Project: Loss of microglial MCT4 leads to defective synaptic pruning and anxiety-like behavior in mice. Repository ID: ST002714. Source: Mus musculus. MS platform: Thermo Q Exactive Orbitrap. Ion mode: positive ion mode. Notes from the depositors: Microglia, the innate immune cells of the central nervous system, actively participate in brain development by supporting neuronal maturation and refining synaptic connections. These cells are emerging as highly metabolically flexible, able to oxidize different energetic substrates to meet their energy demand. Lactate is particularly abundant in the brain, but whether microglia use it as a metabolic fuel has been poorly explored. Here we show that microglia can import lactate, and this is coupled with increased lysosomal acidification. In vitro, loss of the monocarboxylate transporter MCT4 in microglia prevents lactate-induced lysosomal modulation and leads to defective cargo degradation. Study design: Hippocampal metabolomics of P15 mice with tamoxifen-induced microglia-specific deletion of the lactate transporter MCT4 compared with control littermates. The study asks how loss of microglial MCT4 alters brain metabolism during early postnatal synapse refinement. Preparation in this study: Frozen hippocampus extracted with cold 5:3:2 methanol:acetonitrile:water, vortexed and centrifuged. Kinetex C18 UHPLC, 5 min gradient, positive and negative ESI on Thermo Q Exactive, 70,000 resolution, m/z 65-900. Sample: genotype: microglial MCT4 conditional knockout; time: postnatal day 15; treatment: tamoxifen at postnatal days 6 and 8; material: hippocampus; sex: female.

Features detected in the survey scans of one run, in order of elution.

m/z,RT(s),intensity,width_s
590.427,143,1.0e4,2
634.453,143,7.7e3,2
790.623,143,7.3e3,20
87.398,143,5.7e3,6
283.263,143,5.2e3,4
429.270,143,3.9e3,8
702.543,143,2.7e3,4
799.039,143,2.4e3,4
129.536,143,2.3e3,13
128.951,143,2.0e3,9
748.581,143,1.9e3,8
727.547,143,1.8e3,4
882.501,143,1.8e3,4
224.989,143,1.8e3,7
748.614,143,1.7e3,6
861.619,143,1.7e3,4
810.601,144,3.4e5,23
105.042,144,2.3e5,7
768.555,144,2.0e5,10
734.570,144,1.7e5,23
786.602,144,1.5e5,23
84.508,144,6.2e4,7
84.619,144,2.7e4,6
86.951,144,1.9e4,6
736.577,144,1.6e4,20
744.555,144,1.5e4,8
813.616,144,1.5e4,7
90.065,144,1.4e4,9
522.356,144,1.3e4,11
731.543,144,1.2e4,18
738.508,144,1.1e4,15
482.325,144,1.0e4,14
85.393,144,1.0e4,7
796.586,144,9.1e3,10
778.574,144,8.6e3,10
760.514,144,8.3e3,23
678.508,144,8.0e3,4
81.505,144,7.8e3,12
327.272,144,7.7e3,5
102.034,144,7.5e3,10
814.539,144,6.8e3,9
795.574,144,6.7e3,3
502.374,144,6.6e3,2
278.248,144,6.5e3,3
90.177,144,6.4e3,7
81.617,144,6.2e3,13
771.566,144,6.0e3,7
84.284,144,6.0e3,3
398.327,144,5.9e3,9
790.536,144,5.2e3,8
85.505,144,4.8e3,9
112.021,144,4.4e3,6
118.086,144,4.3e3,2
89.617,144,4.1e3,6
728.604,144,3.6e3,6
478.836,144,3.3e3,6
304.300,144,3.2e3,10
89.953,144,3.1e3,6
81.729,144,3.0e3,5
78.503,144,3.0e3,8
84.066,144,3.0e3,3
87.510,144,3.0e3,6
728.559,144,2.8e3,8
189.053,144,2.8e3,20
766.575,144,2.6e3,7
92.732,144,2.6e3,5
349.295,144,2.3e3,3
426.823,144,2.2e3,12
213.142,144,2.2e3,4
174.938,144,2.2e3,6
136.048,144,2.1e3,10
774.602,144,1.9e3,5
272.126,144,1.9e3,7
89.728,144,1.9e3,5
83.081,144,1.6e3,17
92.508,144,1.5e3,8
130.035,144,1.4e3,5
124.087,144,1.0e5,14
718.539,144,8.3e3,8
458.348,144,5.1e3,3
414.322,144,4.9e3,3
866.529,144,2.4e3,4
787.546,144,2.1e3,4
831.571,144,2.0e3,3
526.293,145,2.9e4,4
172.133,145,8.2e3,2
106.951,145,7.8e3,4
419.250,145,5.6e3,10
132.003,145,4.2e3,5
155.155,145,3.8e3,6
152.047,145,3.5e3,31
142.123,145,2.9e3,4
88.112,145,2.6e3,14
326.887,145,2.6e3,7
155.994,145,2.2e3,6
384.330,145,2.0e3,4
116.071,145,1.8e3,10
90.288,145,1.6e3,8
762.507,145,1.6e3,6
478.330,145,1.5e3,6
837.550,145,1.5e3,5
667.608,145,1.4e3,7
146.981,146,4.2e5,8
103.955,146,3.0e4,7
111.520,146,2.8e4,3
74.071,146,2.8e4,5
79.990,146,2.6e4,4
152.022,146,4.8e3,13
147.978,146,3.3e3,7
158.964,146,3.0e3,3
354.286,146,3.0e3,13
773.529,146,2.9e3,7
94.065,146,2.9e3,6
90.507,146,2.6e3,10
132.056,146,2.1e3,5
91.505,146,1.8e3,4
720.586,146,1.7e3,4
104.107,146,5.3e4,4
86.097,146,2.8e4,3
90.977,146,1.4e4,4
89.507,146,1.1e4,6
145.980,146,5.8e3,9
81.729,146,2.0e3,5
101.074,146,1.8e3,4
528.300,146,1.5e3,3
445.368,146,1.4e3,4
798.542,147,3.2e4,4
258.900,147,9.8e3,5
824.556,147,4.1e3,12
354.319,147,3.4e3,3
324.290,147,2.8e3,4
838.541,147,2.6e3,5
554.288,147,5.0e4,2
790.576,147,1.6e3,12
228.233,148,5.4e4,2
111.020,148,1.7e4,2
330.228,148,4.4e3,3
307.212,148,2.5e3,3
124.087,149,9.6e4,5
114.066,149,8.0e4,2
367.336,149,8.0e4,5
104.107,149,6.2e4,2
113.071,149,6.2e4,2
81.045,149,5.2e4,2
84.508,149,4.4e4,4
71.061,149,1.5e4,3
74.097,149,1.4e4,9
105.954,149,1.2e4,11
95.060,149,1.0e4,3
84.506,149,1.0e4,3
74.060,149,6.6e3,4
190.912,149,6.0e3,3
123.055,149,5.6e3,29
117.066,149,4.7e3,3
84.284,149,4.7e3,2
100.112,149,4.2e3,14
89.617,149,3.3e3,5
174.938,149,2.8e3,10
75.055,149,2.8e3,5
80.050,149,2.2e3,10
90.055,149,2.1e3,6
194.118,149,2.1e3,5
117.110,149,1.9e3,9
254.248,150,3.5e5,2
383.332,150,2.5e3,2
252.175,150,2.5e3,3
103.006,150,1.5e3,17
415.262,150,2.3e3,2
502.293,151,3.1e4,3
84.619,151,2.8e4,5
448.343,151,1.5e4,8
90.065,151,1.4e4,2
89.841,151,7.8e3,12
739.511,151,6.2e3,12
89.953,151,4.7e3,9
85.505,151,3.7e3,4
650.440,151,3.4e3,14
760.528,151,3.4e3,17
78.503,151,3.0e3,6
174.128,151,3.0e3,6
87.510,151,2.8e3,6
87.174,151,2.7e3,2
89.729,151,2.6e3,6
622.408,151,2.4e3,6
120.026,151,2.1e3,8
153.994,151,1.7e3,8
146.981,151,3.1e5,5
90.177,151,6.6e3,5
265.159,151,2.3e3,5
787.547,151,2.1e3,6
221.994,151,1.7e3,17
429.373,151,1.7e3,10
132.056,151,1.6e3,4
525.376,151,1.6e3,5
312.327,151,1.4e3,3
526.293,152,7.2e4,5
530.288,152,2.4e4,3
747.574,152,4.9e3,18
84.058,152,2.0e4,3
89.507,152,8.6e3,5
101.067,152,2.6e3,6
280.264,153,1.3e5,2
263.237,153,8.4e3,4
419.751,153,3.1e3,3
757.558,153,9.3e3,15
430.748,153,2.3e3,23
406.748,153,1.6e3,3
124.087,154,8.9e4,5
242.248,154,2.4e4,2
336.326,154,1.1e4,2
794.570,154,8.7e3,21
821.530,154,8.2e3,3
84.284,154,7.0e3,5
87.174,154,3.0e3,9
148.112,154,2.3e3,13
179.064,154,2.2e3,5
181.989,154,2.0e3,6
494.810,154,2.0e3,5
856.580,154,1.9e3,4
667.607,154,1.9e3,7
701.560,154,1.8e3,6
608.392,154,1.7e3,6
120.081,154,1.7e3,4
198.128,154,1.6e3,4
146.988,154,1.5e3,5
86.951,154,3.1e4,9
210.128,154,8.5e3,57
415.262,154,2.1e3,3
326.887,154,1.8e3,9
158.986,154,1.7e3,3
171.094,154,1.4e3,10
733.558,155,1.8e5,24
735.574,155,7.3e4,23
763.596,155,3.7e4,16
835.605,155,3.6e4,22
798.542,155,3.6e4,13
223.989,155,2.4e4,35
84.057,155,2.0e4,3
90.065,155,1.7e4,7
746.570,155,1.4e4,23
89.841,155,1.1e4,10
732.609,155,1.0e4,23
397.347,155,1.0e4,3
770.512,155,9.7e3,4
81.505,155,8.5e3,11
90.177,155,8.0e3,3
81.617,155,7.6e3,11
89.617,155,7.6e3,7
838.630,155,7.5e3,20
84.731,155,7.2e3,8
87.399,155,7.1e3,6
846.542,155,6.8e3,3
797.589,155,5.2e3,5
831.571,155,4.7e3,3
772.525,155,4.3e3,9
178.991,155,4.1e3,16
85.505,155,4.1e3,10
779.578,155,4.1e3,18
719.578,155,3.9e3,4
97.076,155,3.7e3,16
797.531,155,3.7e3,7
850.559,155,3.6e3,6
87.174,155,3.3e3,8
84.395,155,3.3e3,7
78.503,155,3.3e3,6
92.732,155,3.3e3,15
760.678,155,3.1e3,5
866.529,155,3.0e3,9
87.510,155,3.0e3,4
774.601,155,2.9e3,6
156.042,155,2.9e3,4
580.362,155,2.6e3,18
209.013,155,2.2e3,28
845.530,155,2.1e3,6
702.542,155,1.8e3,10
90.288,155,1.8e3,12
762.509,155,1.8e3,5
226.159,155,1.8e3,6
92.843,155,1.6e3,30
84.842,155,1.4e3,3
114.066,155,5.4e4,6
104.107,155,4.8e4,6
111.020,155,2.2e4,11
90.977,155,1.4e4,6
89.507,155,8.8e3,3
359.167,155,8.0e3,3
118.086,155,7.1e3,4
705.527,155,7.1e3,12
375.215,155,5.2e3,11
275.258,155,5.1e3,2
81.988,155,4.1e3,10
737.580,155,3.3e3,11
75.055,155,2.4e3,8
185.115,155,2.2e3,15
138.058,155,2.0e3,17
837.547,155,1.8e3,4
704.579,155,1.7e3,4
109.076,155,1.6e3,3
105.042,156,2.2e5,6
69.045,156,7.5e4,13
352.322,156,3.9e3,2
107.070,156,3.3e3,20
124.923,156,3.3e3,15
815.634,156,2.3e3,14
859.604,156,1.9e3,5
394.875,156,1.9e3,8
103.075,156,1.6e3,6
120.026,156,1.5e3,5
228.233,156,5.9e3,4
342.862,157,2.4e3,8
406.748,157,1.5e3,10
256.264,157,3.2e4,2
87.510,157,2.9e3,2
770.600,157,1.9e3,11
113.017,157,1.8e3,9
773.529,157,1.7e3,8
110.020,158,9.8e4,11
111.519,158,3.6e4,4
79.990,158,2.7e4,6
122.925,158,1.9e4,6
110.522,158,9.5e3,5
85.393,158,6.4e3,5
118.123,158,5.1e3,5
849.560,158,4.6e3,6
108.081,158,3.7e3,6
783.071,158,3.5e3,7
89.729,158,3.3e3,9
78.503,158,2.9e3,6
728.521,158,2.6e3,21
410.849,158,2.4e3,22
428.772,158,2.2e3,6
87.622,158,2.1e3,22
498.417,158,1.9e3,4
478.330,158,1.8e3,3
134.045,158,1.8e3,19
164.144,158,1.6e3,4
200.996,158,1.4e3,4
268.264,158,8.2e4,2
502.293,158,6.1e4,4
300.290,158,9.6e3,3
84.731,158,5.7e3,2
89.507,158,5.4e3,4
764.599,158,5.1e3,12
184.069,158,4.0e3,15
132.035,158,3.9e3,14
91.006,158,3.3e3,7
524.276,158,1.8e3,3
133.033,158,1.5e3,8
84.619,159,2.6e4,8
86.951,159,2.5e4,4
836.615,159,2.2e4,23
820.527,159,1.6e4,11
90.065,159,1.3e4,3
184.074,159,1.0e4,33
342.337,159,8.7e3,3
90.177,159,6.3e3,4
368.353,159,5.7e3,2
86.949,159,5.4e3,7
125.000,159,4.3e3,10
89.953,159,4.1e3,3
760.528,159,3.5e3,5
792.591,159,3.3e3,10
81.729,159,3.1e3,12
84.395,159,3.0e3,5
845.530,159,2.9e3,4
801.547,159,2.4e3,4
132.056,159,1.7e3,3
124.087,159,8.9e4,3
176.056,159,4.2e3,11
781.558,159,4.1e3,19
172.957,159,2.6e3,19
704.578,159,2.6e3,16
84.066,159,2.5e3,4
302.306,159,2.4e3,5
862.631,159,2.2e3,9
174.128,159,1.8e3,4
133.064,159,1.8e3,3
772.078,159,1.8e3,7
139.018,159,1.8e3,3
420.405,159,1.7e3,3
110.522,160,8.7e3,6
882.501,160,1.9e3,5
152.995,160,1.8e3,14
326.306,160,8.8e3,2
556.304,160,2.0e3,3
124.087,161,9.7e4,6
79.990,161,2.5e4,2
111.020,161,2.4e4,16
90.977,161,1.3e4,2
163.133,161,1.2e4,59
708.546,161,9.2e3,23
84.618,161,6.6e3,7
84.731,161,5.6e3,4
144.977,161,5.4e3,13
452.278,161,2.7e3,5
101.068,161,2.5e3,14
87.174,161,2.5e3,4
81.729,161,2.3e3,6
133.530,161,2.2e3,19
211.132,161,2.1e3,5
